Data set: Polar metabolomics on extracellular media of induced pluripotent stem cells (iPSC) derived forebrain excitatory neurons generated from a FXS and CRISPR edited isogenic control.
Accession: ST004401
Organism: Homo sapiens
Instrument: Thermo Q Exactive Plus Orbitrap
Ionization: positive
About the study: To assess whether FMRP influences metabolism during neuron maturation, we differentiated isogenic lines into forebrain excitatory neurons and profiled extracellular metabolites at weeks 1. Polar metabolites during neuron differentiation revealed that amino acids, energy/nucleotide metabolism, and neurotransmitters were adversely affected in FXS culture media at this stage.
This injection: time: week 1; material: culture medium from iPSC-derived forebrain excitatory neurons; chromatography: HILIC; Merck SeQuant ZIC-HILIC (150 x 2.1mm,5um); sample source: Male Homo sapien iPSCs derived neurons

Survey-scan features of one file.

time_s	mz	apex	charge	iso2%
3	140.082	4.9e5	-	-
3	84.081	3.6e5	-	-
4	136.087	4.4e5	-	-
4	107.061	4.3e5	-	-
4	122.071	3.8e5	-	-
4	281.125	9.6e4	-	-
10	122.081	3.5e4	-	-
12	177.066	4.4e4	-	-
12	174.055	3.8e4	-	-
12	173.071	3.1e4	-	-
15	134.118	3.8e4	-	-
15	164.071	3.6e4	-	-
15	210.124	3.4e4	-	-
15	211.144	3.3e4	-	-
15	234.149	2.6e4	-	-
18	164.082	1.3e5	-	-
18	335.158	3.6e4	-	-
18	134.097	3.5e4	-	-
18	197.092	3.3e4	-	-
18	208.145	3.2e4	-	-
18	227.139	2.8e4	-	-
18	123.075	2.7e4	-	-
18	196.064	2.6e4	-	-
19	212.106	4.0e4	-	-
19	141.139	3.4e4	-	-
19	165.066	3.2e4	-	-
19	269.211	2.7e4	-	-
20	152.118	4.0e4	-	-
20	187.144	3.3e4	-	-
20	203.184	3.1e4	-	-
22	137.059	4.2e4	-	-
22	108.069	4.2e4	-	-
22	211.108	3.8e4	-	-
22	438.379	2.9e4	-	-
23	130.098	9.2e4	-	-
23	170.129	4.0e4	-	-
23	136.112	3.2e4	-	-
25	161.128	3.3e4	-	-
26	112.059	3.5e4	-	-
28	172.170	4.4e4	-	-
28	171.076	3.9e4	-	-
28	190.134	3.4e4	-	-
29	88.051	3.8e4	-	-
29	114.075	3.7e4	-	-
29	160.901	3.4e4	-	-
29	114.103	3.4e4	-	-
29	208.119	3.3e4	-	-
29	135.081	3.2e4	-	-
29	154.050	3.0e4	-	-
31	147.113	2.8e5	-	-
31	221.074	3.5e4	-	-
31	126.111	3.3e4	-	-
31	215.104	3.1e4	-	-
31	87.100	2.8e4	-	-
32	234.918	3.4e4	-	-
32	183.078	3.2e4	-	-
32	663.453	2.7e4	-	-
34	149.074	3.7e4	-	-
34	146.137	3.5e4	-	-
35	179.118	4.2e4	-	-
35	123.075	3.8e4	-	-
35	160.076	3.4e4	-	-
35	95.086	2.8e4	-	-
35	113.035	2.6e4	-	-
36	106.087	2.2e5	-	-
36	144.138	3.5e4	-	-
36	182.117	2.9e4	-	-
36	118.123	2.9e4	-	-
38	188.129	3.4e4	-	-
38	175.087	3.1e4	-	-
38	128.144	3.1e4	-	-
39	133.097	4.2e4	-	-
41	406.203	2.8e4	-	-
42	120.056	8.4e4	-	-
42	223.075	5.5e4	-	-
42	159.121	5.0e4	-	-
42	180.129	4.9e4	-	-
42	164.071	4.1e4	-	-
42	196.133	3.3e4	-	-
42	160.901	3.3e4	-	-
42	134.118	3.3e4	-	-
44	114.128	2.5e5	-	-
44	138.066	2.2e5	-	-
44	154.097	2.0e5	-	-
44	145.108	3.4e4	-	-
44	211.144	3.2e4	-	-
45	141.983	3.2e4	-	-
47	128.082	2.2e5	-	-
47	126.103	1.5e5	-	-
47	214.108	4.0e4	-	-
47	159.100	3.3e4	-	-
47	272.185	2.6e4	-	-
48	87.056	1.4e5	-	-
48	215.077	5.1e4	-	-
48	74.072	3.7e4	-	-
48	126.111	3.4e4	-	-
48	173.092	2.9e4	-	-
48	165.066	2.8e4	-	-
50	152.107	4.2e4	-	-
50	101.116	3.1e4	-	-
51	112.051	1.5e5	-	-
51	130.154	5.4e4	-	-
51	254.175	3.7e4	-	-
51	158.093	3.6e4	-	-
52	109.076	3.8e5	-	-
52	85.077	3.6e5	-	-
52	134.071	2.4e5	-	-
52	141.102	1.8e5	-	-
52	121.076	1.6e5	-	-
52	208.023	1.2e5	-	-
52	143.118	1.2e5	-	-
52	147.055	1.1e5	-	-
52	168.076	1.0e5	-	-
52	131.060	8.6e4	-	-
52	177.033	4.7e4	-	-
52	163.133	4.3e4	-	-
52	144.077	4.2e4	-	-
52	152.093	3.8e4	-	-
52	137.059	3.7e4	-	-
52	149.096	3.7e4	-	-
52	136.051	3.6e4	-	-
52	170.129	3.5e4	-	-
52	550.628	3.3e4	-	-
52	193.122	3.1e4	-	-
52	181.133	3.1e4	-	-
52	148.076	2.9e4	-	-
52	114.103	2.7e4	-	-
54	126.066	2.8e5	-	-
54	148.087	2.3e5	-	-
54	128.107	1.0e5	-	-
54	197.103	5.2e4	-	-
54	231.077	4.2e4	-	-
54	156.113	4.1e4	-	-
54	206.067	4.1e4	-	-
54	198.124	3.7e4	-	-
54	215.158	3.6e4	-	-
55	131.165	3.7e4	-	-
55	89.060	3.3e4	-	-
57	139.087	1.7e5	-	-
57	130.154	9.0e4	-	-
57	106.065	5.2e4	-	-
57	131.156	4.1e4	-	-
57	177.102	3.5e4	-	-
57	158.986	3.5e4	-	-
57	160.087	3.4e4	-	-
58	198.149	3.9e5	1	-
58	191.085	5.7e4	-	-
58	182.118	4.0e4	-	-
58	194.137	3.9e4	-	-
58	135.055	3.8e4	-	-
58	109.040	3.4e4	-	-
58	203.093	3.4e4	-	-
58	139.061	3.2e4	-	-
60	171.076	3.6e4	-	-
60	228.196	3.4e4	-	-
60	208.108	3.2e4	-	-
61	178.131	3.7e4	-	-
61	126.074	3.7e4	-	-
63	145.108	3.4e4	-	-
63	125.038	3.3e4	-	-
63	332.185	2.9e4	-	-
63	184.064	2.5e4	-	-
64	114.075	4.0e4	-	-
64	268.104	3.3e4	-	-
66	158.040	2.6e4	-	-
67	297.220	4.6e4	-	-
67	174.055	3.9e4	-	-
67	178.061	3.8e4	-	-
67	159.157	2.8e4	-	-
68	157.989	3.8e4	-	-
68	199.108	3.5e4	-	-
68	215.094	2.9e4	-	-
68	161.128	2.8e4	-	-
70	149.074	4.1e4	-	-
70	190.097	3.8e4	-	-
70	159.121	3.7e4	-	-
70	95.086	2.8e4	-	-
71	84.064	3.4e4	-	-
71	111.044	3.2e4	-	-
71	87.100	2.9e4	-	-
71	206.117	2.9e4	-	-
71	174.149	2.8e4	-	-
73	178.035	3.6e4	-	-
74	159.100	3.7e4	-	-
74	215.158	3.3e4	-	-
76	101.071	3.5e5	-	-
76	194.104	3.7e4	-	-
76	184.133	3.5e4	-	-
76	230.139	3.5e4	-	-
76	133.063	3.3e4	-	-
76	137.090	3.2e4	-	-
76	175.090	2.9e4	-	-
77	212.105	4.6e4	-	-
77	209.201	4.4e4	-	-
79	252.025	3.9e4	-	-
79	193.002	3.2e4	-	-
79	74.072	2.9e4	-	-
80	337.296	4.4e4	-	-
80	163.075	3.9e4	-	-
82	152.082	2.2e5	-	-
